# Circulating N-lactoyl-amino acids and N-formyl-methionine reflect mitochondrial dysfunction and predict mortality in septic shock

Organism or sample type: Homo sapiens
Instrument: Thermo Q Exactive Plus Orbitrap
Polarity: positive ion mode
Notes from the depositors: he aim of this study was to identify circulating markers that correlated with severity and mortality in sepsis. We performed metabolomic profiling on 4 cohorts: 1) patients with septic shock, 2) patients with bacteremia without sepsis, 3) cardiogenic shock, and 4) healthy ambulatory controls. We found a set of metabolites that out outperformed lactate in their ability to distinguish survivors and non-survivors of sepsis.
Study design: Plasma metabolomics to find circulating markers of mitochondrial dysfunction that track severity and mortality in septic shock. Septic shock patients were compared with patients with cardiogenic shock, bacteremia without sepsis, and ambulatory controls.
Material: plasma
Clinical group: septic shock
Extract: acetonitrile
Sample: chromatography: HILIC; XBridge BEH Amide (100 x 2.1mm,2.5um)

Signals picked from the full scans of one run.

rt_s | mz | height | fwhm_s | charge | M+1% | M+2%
199 | 227.134 | 6.4e5 | 8 | - | - | -
199 | 86.071 | 6.0e5 | 10 | - | - | -
199 | 339.140 | 4.8e5 | 9 | - | - | -
199 | 99.043 | 3.4e5 | 12 | - | - | -
199 | 245.027 | 2.9e5 | 19 | - | - | -
199 | 498.207 | 2.1e5 | 9 | - | - | -
200 | 114.050 | 8.3e5 | 14 | - | - | -
200 | 279.131 | 5.3e5 | 6 | - | - | -
200 | 285.083 | 3.8e5 | 9 | - | - | -
200 | 425.188 | 3.8e5 | 5 | - | - | -
200 | 221.117 | 1.7e5 | 33 | - | - | -
200 | 102.066 | 1.4e5 | 7 | - | - | -
201 | 153.040 | 3.3e5 | 12 | - | - | -
201 | 82.945 | 1.8e5 | 9 | - | - | -
201 | 255.145 | 1.8e5 | 7 | - | - | -
202 | 151.075 | 4.0e5 | 9 | - | - | -
202 | 123.044 | 2.6e5 | 9 | - | - | -
202 | 167.069 | 1.7e5 | 6 | - | - | -
202 | 127.123 | 1.4e5 | 5 | - | - | -
202 | 386.180 | 1.4e5 | 8 | - | - | -
202 | 72.044 | 1.3e5 | 7 | - | - | -
202 | 79.228 | 8.2e4 | 5 | - | - | -
202 | 425.120 | 5.9e4 | 7 | - | - | -
205 | 388.196 | 8.7e5 | 11 | 1 | 17 | -
205 | 180.088 | 6.6e5 | 8 | - | - | -
205 | 175.071 | 3.1e5 | 7 | - | - | -
205 | 269.074 | 2.3e5 | 8 | - | - | -
205 | 97.028 | 1.6e5 | 8 | - | - | -
205 | 266.166 | 1.5e5 | 9 | - | - | -
205 | 167.092 | 1.3e5 | 21 | - | - | -
205 | 272.185 | 1.1e5 | 8 | - | - | -
205 | 445.160 | 1.1e5 | 12 | - | - | -
205 | 286.143 | 9.5e4 | 7 | - | - | -
205 | 79.450 | 5.2e4 | 6 | - | - | -
206 | 257.149 | 6.2e5 | 8 | 1 | 13 | -
206 | 181.060 | 6.2e5 | 8 | 1 | 10 | -
206 | 229.082 | 4.4e5 | 8 | - | - | -
206 | 212.074 | 3.3e5 | 9 | - | - | -
206 | 133.049 | 2.2e5 | 10 | - | - | -
206 | 155.081 | 2.2e5 | 8 | - | - | -
206 | 211.071 | 2.0e5 | 7 | - | - | -
206 | 156.077 | 2.0e5 | 9 | - | - | -
206 | 157.061 | 1.8e5 | 8 | - | - | -
206 | 138.049 | 1.5e5 | 8 | - | - | -
206 | 328.211 | 1.4e5 | 13 | - | - | -
206 | 160.133 | 1.4e5 | 7 | - | - | -
206 | 162.055 | 1.2e5 | 6 | - | - | -
206 | 119.068 | 1.2e5 | 5 | - | - | -
206 | 220.136 | 1.1e5 | 8 | - | - | -
206 | 243.127 | 9.2e4 | 6 | - | - | -
206 | 175.053 | 9.2e4 | 8 | - | - | -
206 | 164.057 | 7.9e4 | 8 | - | - | -
206 | 365.192 | 5.8e4 | 5 | - | - | -
206 | 373.205 | 5.0e4 | 7 | - | - | -
207 | 122.096 | 1.2e5 | 11 | - | - | -
207 | 251.102 | 1.1e5 | 8 | - | - | -
207 | 152.057 | 8.5e4 | 7 | - | - | -
207 | 280.085 | 5.6e4 | 7 | - | - | -
207 | 222.112 | 5.5e4 | 7 | - | - | -
208 | 83.085 | 1.1e5 | 5 | - | - | -
209 | 271.092 | 1.0e6 | 8 | 1 | 14 | -
209 | 116.107 | 7.3e5 | 5 | - | - | -
209 | 205.034 | 4.1e5 | 17 | 1 | 8 | -
209 | 125.163 | 3.5e5 | 5 | - | - | -
209 | 139.050 | 2.1e5 | 11 | - | - | -
209 | 224.128 | 1.5e5 | 12 | - | - | -
209 | 176.128 | 1.1e5 | 5 | - | - | -
209 | 232.027 | 1.0e5 | 8 | - | - | -
209 | 159.051 | 6.9e4 | 7 | - | - | -
209 | 339.289 | 5.9e4 | 7 | - | - | -
209 | 220.100 | 5.9e4 | 6 | - | - | -
209 | 210.076 | 5.9e4 | 8 | - | - | -
209 | 113.107 | 5.4e4 | 7 | - | - | -
211 | 163.042 | 9.9e5 | 4 | 1 | 10 | 8
211 | 91.054 | 4.6e5 | 11 | - | - | -
211 | 259.092 | 1.7e5 | 10 | - | - | -
211 | 583.324 | 1.7e5 | 6 | - | - | -
211 | 361.273 | 1.6e5 | 10 | - | - | -
211 | 128.143 | 9.7e4 | 5 | - | - | -
211 | 665.244 | 5.6e4 | 5 | - | - | -
211 | 223.071 | 5.3e4 | 7 | - | - | -
212 | 603.292 | 7.6e5 | 5 | 1 | 39 | 13
212 | 621.303 | 4.0e5 | 6 | 1 | 34 | 15
212 | 581.309 | 2.1e5 | 6 | - | - | -
212 | 265.112 | 1.7e5 | 7 | - | - | -
212 | 111.055 | 1.7e5 | 45 | - | - | -
212 | 530.103 | 1.7e5 | 11 | - | - | -
212 | 599.319 | 1.2e5 | 5 | - | - | -
212 | 120.011 | 1.1e5 | 24 | - | - | -
212 | 638.329 | 9.5e4 | 6 | - | - | -
212 | 377.145 | 9.2e4 | 7 | - | - | -
212 | 98.984 | 8.2e4 | 10 | - | - | -
212 | 601.334 | 6.8e4 | 5 | - | - | -
212 | 121.065 | 5.9e4 | 11 | - | - | -
213 | 126.066 | 1.0e6 | 7 | 1 | 6 | -
213 | 579.292 | 5.2e5 | 6 | 1 | 29 | -
213 | 298.114 | 4.9e5 | 10 | 1 | 12 | -
213 | 154.072 | 4.3e5 | 10 | - | - | -
213 | 133.032 | 3.2e5 | 9 | - | - | -
213 | 102.128 | 1.6e5 | 6 | - | - | -
213 | 337.273 | 1.5e5 | 8 | - | - | -
213 | 352.121 | 1.4e5 | 5 | - | - | -
213 | 174.112 | 1.2e5 | 12 | - | - | -
213 | 285.026 | 1.0e5 | 9 | - | - | -
213 | 110.071 | 8.2e4 | 61 | - | - | -
213 | 583.254 | 8.1e4 | 6 | - | - | -
213 | 274.165 | 7.3e4 | 7 | - | - | -
213 | 182.052 | 6.9e4 | 7 | - | - | -
213 | 115.021 | 6.6e4 | 6 | - | - | -
213 | 103.021 | 5.9e4 | 6 | - | - | -
213 | 112.112 | 4.8e4 | 11 | - | - | -
214 | 150.112 | 4.1e5 | 7 | - | - | -
214 | 206.045 | 3.9e5 | 11 | - | - | -
214 | 597.303 | 2.8e5 | 6 | 1 | 29 | -
214 | 192.069 | 1.9e5 | 13 | - | - | -
214 | 363.146 | 1.8e5 | 7 | - | - | -
214 | 295.122 | 1.6e5 | 5 | - | - | -
214 | 548.233 | 1.3e5 | 7 | - | - | -
214 | 207.049 | 1.0e5 | 9 | - | - | -
214 | 158.117 | 9.6e4 | 10 | - | - | -
214 | 99.044 | 9.3e4 | 14 | - | - | -
214 | 370.132 | 9.0e4 | 6 | - | - | -
214 | 137.060 | 8.3e4 | 19 | - | - | -
214 | 81.033 | 5.5e4 | 14 | - | - | -
215 | 177.127 | 5.1e5 | 7 | 1 | 16 | -
215 | 442.153 | 4.9e5 | 8 | 1 | 21 | -
215 | 328.121 | 2.1e5 | 7 | - | - | -
215 | 150.058 | 9.9e4 | 14 | - | - | -
215 | 589.301 | 9.1e4 | 6 | - | - | -
215 | 485.267 | 6.9e4 | 5 | - | - | -
215 | 181.044 | 5.7e4 | 7 | - | - | -
215 | 483.234 | 5.5e4 | 10 | - | - | -
217 | 91.054 | 9.1e5 | 6 | - | - | -
217 | 245.149 | 8.4e5 | 6 | 1 | 12 | -
217 | 182.067 | 5.8e5 | 8 | - | - | -
217 | 303.170 | 4.6e5 | 12 | 1 | 19 | -
217 | 144.065 | 4.3e5 | 27 | - | - | -
217 | 112.051 | 2.9e5 | 10 | - | - | -
217 | 165.091 | 1.9e5 | 8 | - | - | -
217 | 259.104 | 1.6e5 | 7 | - | - | -
217 | 111.044 | 1.5e5 | 17 | - | - | -
217 | 375.146 | 1.5e5 | 7 | - | - | -
217 | 83.049 | 1.3e5 | 14 | - | - | -
217 | 79.228 | 1.2e5 | 14 | - | - | -
217 | 197.128 | 1.0e5 | 8 | - | - | -
217 | 227.175 | 9.3e4 | 5 | - | - | -
217 | 142.061 | 7.9e4 | 34 | - | - | -
217 | 474.321 | 7.1e4 | 5 | - | - | -
217 | 353.159 | 6.9e4 | 6 | - | - | -
217 | 244.093 | 6.5e4 | 6 | - | - | -
217 | 581.254 | 5.4e4 | 13 | - | - | -
217 | 418.553 | 4.7e4 | 6 | - | - | -
218 | 342.044 | 8.3e5 | 17 | - | - | -
218 | 402.175 | 4.7e5 | 39 | - | - | -
218 | 270.079 | 3.0e5 | 6 | - | - | -
218 | 458.347 | 3.0e5 | 5 | - | - | -
218 | 254.102 | 1.8e5 | 8 | - | - | -
218 | 129.055 | 1.5e5 | 14 | - | - | -
218 | 479.202 | 1.5e5 | 10 | - | - | -
218 | 226.107 | 1.5e5 | 6 | - | - | -
218 | 232.043 | 1.4e5 | 22 | - | - | -
218 | 107.049 | 1.4e5 | 20 | - | - | -
218 | 160.076 | 1.3e5 | 5 | - | - | -
218 | 219.076 | 1.2e5 | 17 | - | - | -
218 | 354.175 | 1.1e5 | 7 | - | - | -
218 | 478.197 | 1.1e5 | 11 | - | - | -
218 | 356.133 | 1.0e5 | 6 | - | - | -
218 | 339.047 | 1.0e5 | 18 | - | - | -
218 | 158.081 | 9.9e4 | 18 | - | - | -
218 | 369.129 | 8.4e4 | 10 | - | - | -
218 | 341.044 | 8.4e4 | 14 | - | - | -
218 | 353.170 | 7.8e4 | 10 | - | - | -
218 | 234.041 | 7.3e4 | 19 | - | - | -
218 | 609.056 | 5.5e4 | 17 | - | - | -
218 | 95.024 | 5.0e4 | 27 | - | - | -
219 | 150.055 | 7.9e5 | 6 | - | - | -
219 | 436.171 | 4.1e5 | 6 | - | - | -
219 | 389.056 | 3.8e5 | 16 | - | - | -
219 | 148.043 | 2.6e5 | 7 | - | - | -
219 | 147.065 | 2.4e5 | 13 | - | - | -
219 | 518.112 | 2.2e5 | 6 | - | - | -
219 | 551.061 | 1.5e5 | 14 | - | - | -
219 | 605.061 | 1.4e5 | 8 | - | - | -
219 | 487.167 | 1.3e5 | 5 | - | - | -
219 | 660.063 | 1.2e5 | 8 | - | - | -
219 | 662.060 | 1.0e5 | 12 | - | - | -
219 | 184.060 | 8.7e4 | 8 | - | - | -
219 | 445.053 | 8.5e4 | 7 | - | - | -
219 | 447.050 | 7.6e4 | 13 | - | - | -
219 | 225.123 | 7.1e4 | 6 | - | - | -
219 | 79.672 | 5.4e4 | 16 | - | - | -
220 | 448.050 | 8.3e5 | 16 | - | - | -
220 | 391.053 | 8.3e5 | 16 | - | - | -
220 | 177.043 | 8.2e5 | 17 | - | - | -
220 | 393.050 | 8.2e5 | 16 | - | - | -
220 | 179.040 | 7.4e5 | 19 | - | - | -
220 | 285.047 | 6.8e5 | 18 | - | - | -
220 | 499.056 | 6.7e5 | 13 | - | - | -
220 | 158.154 | 5.6e5 | 6 | - | - | -
220 | 171.076 | 5.6e5 | 6 | - | - | -
220 | 83.060 | 5.5e5 | 7 | - | - | -
220 | 414.300 | 5.1e5 | 6 | 1 | 30 | -
220 | 501.053 | 5.1e5 | 8 | - | - | -
220 | 497.059 | 4.7e5 | 16 | - | - | -
220 | 442.059 | 4.5e5 | 19 | - | - | -
220 | 283.050 | 4.4e5 | 17 | - | - | -
220 | 395.047 | 4.2e5 | 16 | - | - | -
220 | 287.044 | 4.1e5 | 16 | - | - | -
220 | 101.071 | 4.0e5 | 6 | - | - | -
220 | 707.075 | 3.5e5 | 20 | - | - | -
220 | 450.047 | 3.3e5 | 20 | - | - | -
220 | 219.113 | 3.3e5 | 6 | - | - | -
220 | 207.113 | 2.8e5 | 8 | - | - | -
220 | 260.140 | 2.7e5 | 6 | - | - | -
220 | 181.037 | 2.5e5 | 17 | - | - | -
220 | 150.091 | 2.4e5 | 5 | - | - | -
220 | 344.041 | 2.4e5 | 16 | - | - | -
220 | 721.054 | 2.3e5 | 20 | - | - | -
220 | 301.060 | 2.2e5 | 5 | - | - | -
220 | 319.165 | 2.1e5 | 7 | - | - | -
220 | 503.050 | 2.1e5 | 16 | - | - | -
220 | 99.055 | 2.1e5 | 47 | - | - | -
220 | 332.243 | 1.9e5 | 10 | - | - | -
220 | 553.058 | 1.8e5 | 18 | - | - | -
220 | 168.102 | 1.7e5 | 7 | - | - | -
220 | 281.065 | 1.7e5 | 8 | - | - | -
220 | 495.062 | 1.7e5 | 12 | - | - | -
220 | 220.097 | 1.7e5 | 6 | - | - | -
220 | 289.041 | 1.6e5 | 16 | - | - | -
220 | 397.044 | 1.6e5 | 14 | - | - | -
220 | 378.177 | 1.5e5 | 16 | - | - | -
220 | 345.127 | 1.5e5 | 5 | 1 | 35 | -
220 | 128.045 | 1.4e5 | 14 | - | - | -
220 | 591.200 | 1.3e5 | 7 | - | - | -
220 | 141.999 | 1.2e5 | 8 | - | - | -
220 | 607.058 | 1.2e5 | 13 | - | - | -
220 | 79.006 | 1.1e5 | 17 | - | - | -
220 | 79.450 | 1.1e5 | 16 | - | - | -
220 | 452.044 | 1.1e5 | 14 | - | - | -
220 | 196.097 | 9.5e4 | 24 | - | - | -
220 | 88.063 | 8.6e4 | 22 | - | - | -
220 | 505.047 | 8.1e4 | 7 | - | - | -
220 | 603.063 | 7.7e4 | 6 | - | - | -
220 | 875.071 | 7.4e4 | 19 | - | - | -
220 | 872.076 | 7.3e4 | 11 | - | - | -
220 | 335.160 | 7.0e4 | 34 | - | - | -
220 | 119.126 | 6.4e4 | 10 | - | - | -
220 | 78.784 | 5.4e4 | 13 | - | - | -
220 | 71.037 | 4.8e4 | 18 | - | - | -
221 | 280.154 | 9.3e5 | 7 | 1 | 16 | -
221 | 302.123 | 5.4e5 | 6 | - | - | -
221 | 139.063 | 5.1e5 | 7 | - | - | -
221 | 127.050 | 3.4e5 | 11 | - | - | -
221 | 301.118 | 3.2e5 | 16 | - | - | -
221 | 205.064 | 2.8e5 | 7 | - | - | -
221 | 114.055 | 2.8e5 | 6 | - | - | -
221 | 552.059 | 2.7e5 | 16 | - | - | -
221 | 319.128 | 2.1e5 | 6 | - | - | -
221 | 554.056 | 2.1e5 | 23 | 1 | 41 | 55
221 | 76.039 | 1.9e5 | 13 | - | - | -
221 | 124.039 | 1.9e5 | 25 | - | - | -
221 | 149.096 | 1.8e5 | 14 | - | - | -
221 | 301.139 | 1.3e5 | 11 | - | - | -
221 | 550.062 | 1.3e5 | 16 | - | - | -
221 | 230.046 | 1.2e5 | 14 | - | - | -
221 | 166.086 | 1.2e5 | 17 | - | - | -
221 | 113.107 | 1.2e5 | 6 | - | - | -
221 | 98.060 | 1.2e5 | 24 | - | - | -
221 | 658.066 | 1.2e5 | 8 | - | - | -
221 | 649.323 | 1.2e5 | 8 | 1 | 42 | -
221 | 184.097 | 1.2e5 | 10 | - | - | -
221 | 302.103 | 1.1e5 | 6 | - | - | -
221 | 145.032 | 1.1e5 | 14 | - | - | -
221 | 159.076 | 1.1e5 | 12 | - | - | -
221 | 593.333 | 8.5e4 | 5 | - | - | -
221 | 95.086 | 7.8e4 | 25 | - | - | -
221 | 873.074 | 7.6e4 | 20 | - | - | -
221 | 595.348 | 7.4e4 | 5 | - | - | -
221 | 651.338 | 6.9e4 | 7 | - | - | -
221 | 109.065 | 6.1e4 | 11 | - | - | -
221 | 271.226 | 6.1e4 | 19 | - | - | -
221 | 154.086 | 6.0e4 | 28 | - | - | -
221 | 176.071 | 5.8e4 | 8 | - | - | -
221 | 664.057 | 5.0e4 | 8 | - | - | -
221 | 183.035 | 5.0e4 | 8 | - | - | -
221 | 71.060 | 4.8e4 | 27 | - | - | -
221 | 131.081 | 4.8e4 | 13 | - | - | -
223 | 456.331 | 1.0e6 | 6 | 1 | 29 | -
223 | 497.224 | 9.0e5 | 6 | 1 | 29 | -
223 | 202.053 | 8.9e5 | 8 | 1 | 9 | -
223 | 259.050 | 6.5e5 | 5 | - | - | -
223 | 240.102 | 5.6e5 | 8 | 1 | 18 | -
223 | 188.128 | 5.5e5 | 6 | - | - | -
223 | 167.107 | 5.5e5 | 6 | - | - | -
223 | 175.112 | 4.2e5 | 5 | 1 | 12 | -
223 | 371.625 | 2.9e5 | 11 | 2 | 34 | -
223 | 208.043 | 2.7e5 | 5 | - | - | -
223 | 271.074 | 2.2e5 | 5 | - | - | -
223 | 126.022 | 2.1e5 | 6 | - | - | -
223 | 210.076 | 2.1e5 | 5 | - | - | -
223 | 217.107 | 2.0e5 | 6 | - | - | -
223 | 185.117 | 2.0e5 | 6 | - | - | -
223 | 316.103 | 2.0e5 | 5 | - | - | -
223 | 183.065 | 2.0e5 | 6 | - | - | -
223 | 312.107 | 1.9e5 | 7 | - | - | -
223 | 294.097 | 1.9e5 | 6 | - | - | -
223 | 224.091 | 1.8e5 | 5 | - | - | -
223 | 182.081 | 1.7e5 | 18 | - | - | -
223 | 164.070 | 1.6e5 | 5 | - | - | -
223 | 295.075 | 1.5e5 | 5 | - | - | -
223 | 251.102 | 1.4e5 | 5 | - | - | -
223 | 140.016 | 1.3e5 | 5 | - | - | -
223 | 473.108 | 1.3e5 | 6 | - | - | -
223 | 190.107 | 1.3e5 | 6 | - | - | -
223 | 232.118 | 1.3e5 | 4 | - | - | -
223 | 500.285 | 1.3e5 | 6 | - | - | -
223 | 157.061 | 1.2e5 | 7 | - | - | -
223 | 88.087 | 1.2e5 | 6 | - | - | -
223 | 203.128 | 1.2e5 | 7 | - | - | -
223 | 153.091 | 1.2e5 | 7 | - | - | -
223 | 194.066 | 1.2e5 | 7 | - | - | -
223 | 178.050 | 1.2e5 | 5 | - | - | -
223 | 120.081 | 1.2e5 | 10 | - | - | -
223 | 186.076 | 1.2e5 | 14 | - | - | -
223 | 146.081 | 1.2e5 | 7 | - | - | -
223 | 97.065 | 1.2e5 | 7 | - | - | -
223 | 107.086 | 1.1e5 | 8 | - | - | -
223 | 130.086 | 1.0e5 | 36 | - | - | -
223 | 166.032 | 9.6e4 | 5 | - | - | -
223 | 121.101 | 9.5e4 | 7 | - | - | -
223 | 211.133 | 9.3e4 | 11 | - | - | -
223 | 172.097 | 9.2e4 | 16 | - | - | -
223 | 141.066 | 9.0e4 | 28 | - | - | -
223 | 141.018 | 8.8e4 | 8 | - | - | -
223 | 164.037 | 8.7e4 | 11 | - | - | -
223 | 157.097 | 8.7e4 | 5 | - | - | -
223 | 139.075 | 8.5e4 | 6 | - | - | -
223 | 108.081 | 8.5e4 | 6 | - | - | -
223 | 90.055 | 8.2e4 | 28 | - | - | -
223 | 154.050 | 7.9e4 | 8 | - | - | -
223 | 213.087 | 7.9e4 | 5 | - | - | -
223 | 173.081 | 7.8e4 | 12 | - | - | -
223 | 198.043 | 7.8e4 | 10 | - | - | -
223 | 123.055 | 7.7e4 | 28 | - | - | -
223 | 221.154 | 7.5e4 | 8 | - | - | -
223 | 155.056 | 7.0e4 | 5 | - | - | -
223 | 171.101 | 6.4e4 | 5 | - | - | -
223 | 168.032 | 6.4e4 | 12 | - | - | -
223 | 174.076 | 6.4e4 | 19 | - | - | -
223 | 116.082 | 6.3e4 | 30 | - | - | -
223 | 127.075 | 6.1e4 | 17 | - | - | -
223 | 146.980 | 6.1e4 | 17 | - | - | -
223 | 155.070 | 6.1e4 | 33 | - | - | -
223 | 105.070 | 5.8e4 | 17 | - | - | -
223 | 183.102 | 5.5e4 | 18 | - | - | -
223 | 93.070 | 4.9e4 | 10 | - | - | -
223 | 145.069 | 4.9e4 | 13 | - | - | -
224 | 160.097 | 1.0e6 | 5 | - | - | -
224 | 170.117 | 8.5e5 | 5 | - | - | -
224 | 169.061 | 7.3e5 | 8 | - | - | -
224 | 153.041 | 6.7e5 | 11 | - | - | -
224 | 182.048 | 3.7e5 | 5 | - | - | -
224 | 550.137 | 3.4e5 | 6 | - | - | -
224 | 534.197 | 3.1e5 | 7 | 1 | 29 | -
224 | 331.107 | 2.7e5 | 7 | - | - | -
224 | 567.164 | 2.7e5 | 7 | - | - | -
224 | 262.111 | 2.6e5 | 7 | - | - | -
224 | 236.095 | 2.1e5 | 5 | - | - | -
224 | 142.123 | 2.0e5 | 6 | - | - | -
224 | 113.060 | 1.9e5 | 5 | - | - | -
224 | 144.982 | 1.2e5 | 44 | - | - | -
224 | 244.100 | 1.1e5 | 6 | - | - | -
224 | 255.097 | 1.0e5 | 5 | - | - | -
224 | 135.080 | 8.2e4 | 24 | - | - | -
224 | 162.022 | 8.1e4 | 8 | - | - | -
224 | 204.123 | 8.0e4 | 5 | - | - | -
224 | 294.135 | 7.4e4 | 5 | - | - | -
224 | 81.070 | 6.1e4 | 32 | - | - | -
224 | 272.185 | 5.7e4 | 7 | - | - | -
225 | 455.213 | 9.9e5 | 7 | 1 | 21 | -
225 | 262.155 | 4.1e5 | 7 | 1 | 15 | -
225 | 438.187 | 3.8e5 | 7 | 1 | 21 | -
225 | 170.970 | 2.6e5 | 7 | - | - | -
225 | 417.165 | 2.3e5 | 7 | 1 | 24 | -
225 | 237.148 | 7.4e4 | 10 | - | - | -
225 | 180.048 | 6.0e4 | 5 | - | - | -
225 | 394.171 | 5.6e4 | 5 | - | - | -
225 | 340.196 | 5.2e4 | 5 | - | - | -
226 | 271.092 | 4.9e5 | 8 | 1 | 13 | -
226 | 258.170 | 3.4e5 | 11 | - | - | -
226 | 102.066 | 1.8e5 | 8 | - | - | -
226 | 128.107 | 1.4e5 | 11 | - | - | -
226 | 218.048 | 1.3e5 | 5 | - | - | -
226 | 131.058 | 1.1e5 | 6 | - | - | -
226 | 384.165 | 9.0e4 | 6 | - | - | -
226 | 238.107 | 8.2e4 | 6 | - | - | -
226 | 128.062 | 7.7e4 | 5 | - | - | -
226 | 229.155 | 6.9e4 | 5 | - | - | -
226 | 219.138 | 6.6e4 | 7 | - | - | -
226 | 202.028 | 6.4e4 | 5 | - | - | -
